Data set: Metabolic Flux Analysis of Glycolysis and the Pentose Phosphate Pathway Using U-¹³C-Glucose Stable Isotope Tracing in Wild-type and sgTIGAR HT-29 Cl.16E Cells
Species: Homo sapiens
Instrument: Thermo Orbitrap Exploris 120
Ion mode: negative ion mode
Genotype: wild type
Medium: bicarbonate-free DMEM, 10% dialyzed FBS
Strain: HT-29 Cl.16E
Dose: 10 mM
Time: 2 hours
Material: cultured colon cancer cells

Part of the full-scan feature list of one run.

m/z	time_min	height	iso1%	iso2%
201.026	5.20	1.5e6	-	-
143.991	5.20	7.3e5	-	-
565.947	5.20	1.8e5	-	-
345.015	5.20	2.2e5	-	-
469.029	5.21	3.7e5	-	-
351.073	5.22	4.3e5	26	-
346.056	5.23	1.0e6	16	2
194.906	5.23	1.1e6	-	-
116.929	5.23	8.4e5	-	-
195.906	5.23	1.8e5	-	-
110.985	5.24	3.6e5	-	-
296.973	5.24	2.3e5	-	-
78.959	5.25	1.2e6	-	-
306.077	5.25	8.2e5	11	18
378.976	5.25	1.9e5	-	-
328.059	5.25	1.7e5	11	20
442.017	5.26	3.0e5	-	-
99.045	5.27	1.9e5	-	-
161.046	5.27	6.7e5	8	7
664.118	5.27	3.8e5	26	-
543.965	5.27	3.5e5	-	-
89.024	5.28	2.9e5	-	-
116.973	5.28	4.0e5	-	-
201.026	5.29	1.5e6	-	-
203.023	5.29	2.4e5	12	-
463.987	5.31	3.0e5	23	-
201.026	5.32	1.4e6	7	-
154.062	5.32	8.8e5	8	-
321.130	5.32	3.3e5	18	-
640.194	5.32	1.7e5	-	-
239.040	5.32	3.8e5	-	-
806.079	5.32	2.8e5	40	-
726.043	5.32	2.4e5	31	-
649.056	5.32	2.3e5	-	-
706.066	5.32	2.1e5	30	-
562.036	5.32	1.3e6	17	-
148.053	5.32	7.4e5	-	-
644.039	5.32	6.7e5	24	6
134.047	5.32	4.0e5	-	-
689.101	5.32	4.0e5	27	-
724.076	5.32	3.4e5	44	-
749.122	5.32	2.5e5	20	-
684.084	5.33	1.3e6	24	5
744.105	5.33	7.4e5	32	-
567.053	5.33	3.7e5	14	-
115.004	5.33	2.8e5	-	-
720.060	5.33	2.1e5	-	-
231.023	5.33	1.5e6	-	-
550.087	5.33	1.2e6	27	9
149.056	5.33	9.7e5	-	-
672.136	5.33	6.3e5	30	-
233.030	5.33	5.4e5	-	-
183.970	5.33	4.5e5	-	-
170.034	5.33	4.4e5	-	-
73.567	5.33	4.0e5	-	-
161.046	5.33	2.5e5	-	-
549.084	5.33	1.7e5	-	-
250.031	5.34	6.2e5	12	27
131.045	5.34	5.0e5	-	-
544.067	5.34	3.2e5	-	-
171.041	5.34	1.9e5	-	-
133.014	5.34	1.5e6	7	15
521.983	5.34	1.0e6	18	-
105.066	5.34	7.1e5	-	-
134.047	5.34	5.6e5	-	-
88.040	5.34	4.0e5	-	-
858.135	5.34	3.6e5	35	35
271.473	5.34	3.4e5	-	-
835.151	5.34	2.2e5	-	-
268.997	5.34	2.2e5	-	-
831.137	5.35	1.4e6	39	50
853.119	5.35	9.1e5	43	44
245.971	5.35	8.0e5	-	-
809.155	5.35	6.9e5	33	43
195.051	5.35	6.9e5	-	-
836.154	5.35	5.8e5	34	36
112.052	5.35	5.7e5	-	-
308.099	5.35	5.6e5	-	-
314.119	5.35	4.6e5	-	-
87.009	5.35	2.8e5	-	-
165.040	5.35	2.6e5	-	-
814.171	5.35	2.4e5	-	-
1022.153	5.35	2.2e5	53	98
261.073	5.35	2.0e5	-	-
185.977	5.35	6.3e5	17	-
165.960	5.35	6.0e5	-	-
78.959	5.35	4.3e5	-	-
227.961	5.35	3.2e5	-	-
421.158	5.35	3.1e5	-	-
218.067	5.35	3.1e5	-	-
532.093	5.35	3.1e5	-	-
247.978	5.35	2.9e5	-	-
116.026	5.35	2.7e5	-	-
186.981	5.35	2.5e5	-	-
331.055	5.35	2.4e5	-	-
377.026	5.35	2.3e5	-	-
721.103	5.35	2.2e5	-	-
129.032	5.35	2.2e5	-	-
265.148	5.35	2.1e5	-	-
290.088	5.35	1.9e5	-	-
100.934	5.36	1.7e6	-	-
359.045	5.36	1.7e6	18	-
320.098	5.36	8.9e5	-	-
528.080	5.36	5.6e5	-	-
363.058	5.36	4.8e5	-	-
321.101	5.36	4.6e5	-	-
87.009	5.36	3.9e5	-	-
550.062	5.36	3.5e5	-	-
85.029	5.36	3.0e5	-	-
139.981	5.36	2.8e5	-	-
194.997	5.36	2.6e5	-	-
546.061	5.36	2.0e5	-	-
188.002	5.36	1.8e5	-	-
361.051	5.36	1.3e6	28	-
170.034	5.36	1.3e6	19	21
133.052	5.36	1.2e6	-	-
200.986	5.36	8.5e5	-	-
341.076	5.36	7.8e5	-	-
106.069	5.36	7.4e5	-	-
530.087	5.36	5.9e5	44	-
100.040	5.36	3.7e5	-	-
375.019	5.36	3.6e5	-	-
168.989	5.36	3.4e5	-	-
353.037	5.36	3.1e5	-	-
184.971	5.36	3.1e5	-	-
552.069	5.36	2.8e5	-	-
691.006	5.36	2.7e5	-	-
355.043	5.36	2.5e5	-	-
322.104	5.36	2.5e5	-	-
84.045	5.36	2.4e5	-	-
554.075	5.36	2.4e5	-	-
343.083	5.36	2.1e5	-	-
543.953	5.36	1.9e5	-	-
136.043	5.36	1.3e6	-	-
117.010	5.36	1.2e6	-	-
201.071	5.36	1.2e6	-	-
231.099	5.36	6.0e5	-	-
647.255	5.36	4.3e5	-	-
342.080	5.36	3.2e5	-	-
466.061	5.36	3.0e5	-	-
635.097	5.36	2.8e5	-	-
101.024	5.36	2.6e5	-	-
709.091	5.36	2.4e5	-	-
298.130	5.36	2.3e5	-	-
606.983	5.36	2.0e5	-	-
633.090	5.36	2.0e5	-	-
655.070	5.36	1.8e5	-	-
442.073	5.37	9.2e5	-	-
464.055	5.37	8.1e5	-	-
197.040	5.37	7.2e5	-	-
632.204	5.37	6.4e5	-	-
204.051	5.37	5.0e5	-	-
129.019	5.37	4.3e5	-	-
379.136	5.37	4.0e5	-	-
516.071	5.37	3.6e5	-	-
74.025	5.37	2.7e5	-	-
347.036	5.37	6.1e5	-	-
306.082	5.37	3.8e5	-	-
348.039	5.37	2.7e5	-	-
349.043	5.37	2.1e5	-	-
316.061	5.37	1.8e5	-	-
323.047	5.38	1.9e6	10	-
203.087	5.38	1.5e6	-	-
239.077	5.38	1.2e6	-	-
428.058	5.38	1.1e6	15	-
345.029	5.38	1.1e6	20	-
325.054	5.38	7.7e5	-	-
218.067	5.38	6.8e5	-	-
372.963	5.38	6.3e5	-	-
404.559	5.38	6.3e5	-	-
113.016	5.38	5.9e5	-	-
403.556	5.38	5.4e5	-	-
326.057	5.38	4.5e5	-	-
500.049	5.38	3.9e5	-	-
430.064	5.38	3.6e5	-	-
327.061	5.38	2.8e5	-	-
431.068	5.38	2.4e5	-	-
203.074	5.38	2.1e5	-	-
307.085	5.38	2.1e5	-	-
462.092	5.38	1.9e5	-	-
503.059	5.38	1.9e5	-	-
98.939	5.38	1.7e5	-	-
195.033	5.38	7.9e5	-	-
72.017	5.38	5.8e5	-	-
221.077	5.38	5.0e5	-	-
194.030	5.38	4.0e5	-	-
450.040	5.38	3.4e5	-	-
330.077	5.38	3.1e5	-	-
502.055	5.38	3.1e5	-	-
810.125	5.38	2.7e5	-	-
808.118	5.38	1.9e5	-	-
118.014	5.39	1.4e6	-	-
291.063	5.39	1.2e6	-	-
73.021	5.39	8.4e5	-	-
72.009	5.39	6.4e5	-	-
248.969	5.39	3.2e5	-	-
74.025	5.39	2.9e5	-	-
158.939	5.39	2.9e5	-	-
605.059	5.39	2.8e5	-	-
641.090	5.39	2.7e5	-	-
174.988	5.39	2.4e5	-	-
645.066	5.39	2.2e5	-	-
112.012	5.39	6.6e5	-	-
117.030	5.39	4.7e5	-	-
192.023	5.39	4.5e5	-	-
313.045	5.39	3.5e5	-	-
70.030	5.39	3.1e5	-	-
643.060	5.39	3.1e5	-	-
527.000	5.39	2.2e5	-	-
134.040	5.39	2.1e5	-	-
320.988	5.39	1.7e5	-	-
311.038	5.40	1.1e6	-	-
196.036	5.40	1.1e6	-	-
134.035	5.40	1.1e6	-	-
115.921	5.40	8.4e5	-	-
197.040	5.40	7.9e5	-	-
292.067	5.40	6.7e5	-	-
133.027	5.40	6.6e5	-	-
143.976	5.40	6.3e5	-	-
119.017	5.40	4.1e5	-	-
489.043	5.40	3.4e5	-	-
154.999	5.40	3.3e5	-	-
346.987	5.40	3.3e5	-	-
335.027	5.40	3.0e5	-	-
293.070	5.40	2.7e5	-	-
444.076	5.40	2.6e5	-	-
336.030	5.40	2.5e5	-	-
348.994	5.40	2.4e5	-	-
144.979	5.40	2.1e5	-	-
189.004	5.40	2.1e5	-	-
820.061	5.40	1.7e5	77	91
698.972	5.40	1.7e5	-	-
333.020	5.40	1.1e6	-	-
125.965	5.40	8.0e5	-	-
312.042	5.40	7.5e5	-	-
486.033	5.40	7.2e5	30	-
265.033	5.40	6.1e5	-	-
488.040	5.40	5.3e5	-	-
508.015	5.40	4.6e5	-	-
284.054	5.40	3.5e5	-	-
663.034	5.40	2.9e5	-	-
99.926	5.40	2.9e5	-	-
193.035	5.40	2.7e5	-	-
490.046	5.40	2.5e5	-	-
307.115	5.41	1.4e6	-	-
334.024	5.41	5.7e5	-	-
231.955	5.41	3.5e5	-	-
665.041	5.41	3.4e5	-	-
641.053	5.41	3.2e5	42	-
666.045	5.41	3.0e5	-	-
84.939	5.41	2.6e5	-	-
126.969	5.41	2.4e5	-	-
214.021	5.41	2.3e5	-	-
644.063	5.41	2.3e5	-	-
667.048	5.41	2.2e5	63	-
272.054	5.41	2.0e5	-	-
325.006	5.41	1.7e5	-	-
89.024	5.41	3.9e5	-	-
219.014	5.41	2.8e5	-	-
231.062	5.41	2.2e5	-	-
91.030	5.41	1.7e5	-	-
154.012	5.42	6.4e5	-	-
280.104	5.42	3.6e5	15	-
156.019	5.42	2.3e5	-	-
328.045	5.42	1.7e5	-	-
236.015	5.42	8.1e5	9	-
323.029	5.42	6.4e5	9	11
238.022	5.42	2.7e5	-	-
217.008	5.43	1.2e6	9	-
644.245	5.43	5.6e5	-	-
134.895	5.43	6.3e5	-	-
231.023	5.43	2.2e5	-	-
357.104	5.44	3.8e5	13	-
318.018	5.44	2.8e5	-	-
310.077	5.45	4.1e5	-	-
154.062	5.45	4.1e5	-	-
102.056	5.45	3.5e5	-	-
614.124	5.45	1.7e5	16	-
112.052	5.46	4.2e5	-	-
243.062	5.47	3.1e5	11	-
116.929	5.47	8.0e5	-	-
257.078	5.47	1.7e5	-	-
193.035	5.48	3.2e5	8	-
199.056	5.48	2.4e5	-	-
272.883	5.49	1.7e5	-	-
334.126	5.50	7.4e5	14	-
143.991	5.50	5.4e5	-	-
195.906	5.50	2.0e5	11	-
73.030	5.50	3.4e5	-	-
469.029	5.50	1.9e5	19	-
112.052	5.51	4.1e5	6	-
142.020	5.51	1.9e5	-	-
223.020	5.51	3.2e5	-	-
188.056	5.51	2.1e5	-	-
194.906	5.52	1.3e6	-	-
305.023	5.52	4.5e5	-	-
117.019	5.53	1.7e6	-	-
143.991	5.53	5.8e5	-	-
73.030	5.53	1.5e6	-	-
387.026	5.53	3.4e5	13	-
99.009	5.53	2.5e5	-	-
410.987	5.53	2.1e5	-	-
551.033	5.53	1.7e5	-	-
75.036	5.54	4.2e5	-	-
119.947	5.54	2.0e5	-	-
174.041	5.55	1.2e6	6	8
130.051	5.55	1.9e5	-	-
121.033	5.55	3.1e5	-	-
76.040	5.56	3.1e5	-	-
221.004	5.56	3.0e5	-	-
303.007	5.56	1.9e5	13	22
139.001	5.56	1.8e5	-	-
74.033	5.56	1.3e6	-	-
75.036	5.56	1.3e6	-	-
99.009	5.56	1.2e6	6	27
120.029	5.56	1.1e6	-	-
121.033	5.56	3.6e5	-	-
239.115	5.56	2.2e5	-	-
201.997	5.56	1.8e5	-	-
171.006	5.57	4.2e5	-	-
174.016	5.57	1.9e5	-	-
280.020	5.57	1.7e5	-	-
258.038	5.58	8.9e5	7	-
343.091	5.58	4.9e5	-	-
111.020	5.58	4.3e5	-	-
111.009	5.58	2.8e5	-	-
352.057	5.58	2.6e5	21	-
74.025	5.58	2.1e5	-	-
193.026	5.58	9.1e5	20	-
171.006	5.58	5.3e5	-	-
229.012	5.58	4.7e5	-	-
115.004	5.58	3.5e5	-	-
203.023	5.58	2.6e5	-	-
243.027	5.58	2.2e5	-	-
161.046	5.58	2.1e5	-	-
201.026	5.59	1.5e6	-	-
631.066	5.59	5.1e5	63	-
196.037	5.59	4.5e5	-	-
195.033	5.59	3.5e5	-	-
656.058	5.59	3.3e5	-	-
502.074	5.59	2.9e5	-	-
211.001	5.59	2.8e5	-	-
91.050	5.59	2.7e5	-	-
738.061	5.59	2.6e5	35	-
158.939	5.59	2.1e5	-	-
328.937	5.59	2.0e5	-	-
87.009	5.59	1.9e5	-	-
630.564	5.59	1.9e5	-	-
116.026	5.59	1.8e5	-	-
726.034	5.59	1.8e5	-	-
115.022	5.59	1.7e5	-	-
650.038	5.59	9.5e5	23	-
111.020	5.59	9.0e5	-	-
632.070	5.59	8.7e5	-	-
633.073	5.59	7.0e5	39	-
641.101	5.59	6.5e5	18	19
658.065	5.59	6.5e5	16	-
494.047	5.59	6.0e5	20	-
271.926	5.59	5.3e5	-	-
639.047	5.59	4.6e5	39	-
563.069	5.59	4.1e5	25	-
654.051	5.59	3.8e5	28	-
197.040	5.59	2.8e5	-	-
690.072	5.59	2.6e5	-	-
657.061	5.59	2.5e5	-	-
571.096	5.59	2.4e5	-	-
632.571	5.59	2.3e5	-	-
113.015	5.59	2.1e5	-	-
309.055	5.59	2.0e5	-	-
714.027	5.59	2.0e5	-	-
151.520	5.59	2.0e5	-	-
953.579	5.59	1.9e5	-	-
302.534	5.60	1.3e6	23	-
203.087	5.60	1.2e6	-	-
306.547	5.60	9.7e5	-	-
96.970	5.60	8.2e5	-	-
732.041	5.60	7.0e5	30	-
305.544	5.60	6.9e5	26	-
78.959	5.60	5.8e5	-	-
201.071	5.60	5.6e5	19	20
684.051	5.60	4.9e5	29	-
643.061	5.60	4.7e5	-	-
639.092	5.60	4.7e5	42	-
89.024	5.60	4.4e5	-	-
644.030	5.60	4.3e5	14	-
168.989	5.60	3.7e5	-	-
706.000	5.60	3.5e5	-	-
957.592	5.60	3.3e5	60	-
196.895	5.60	3.1e5	-	-
112.012	5.60	2.9e5	-	-
101.024	5.60	2.8e5	-	-
628.558	5.60	2.8e5	-	-
718.088	5.60	2.8e5	-	-
120.032	5.60	2.7e5	-	-
652.057	5.60	2.6e5	-	-
282.038	5.60	2.4e5	-	-
692.078	5.60	2.1e5	-	-
643.563	5.60	1.7e5	-	-
942.586	5.60	1.7e5	-	-
193.026	5.60	9.2e5	-	-
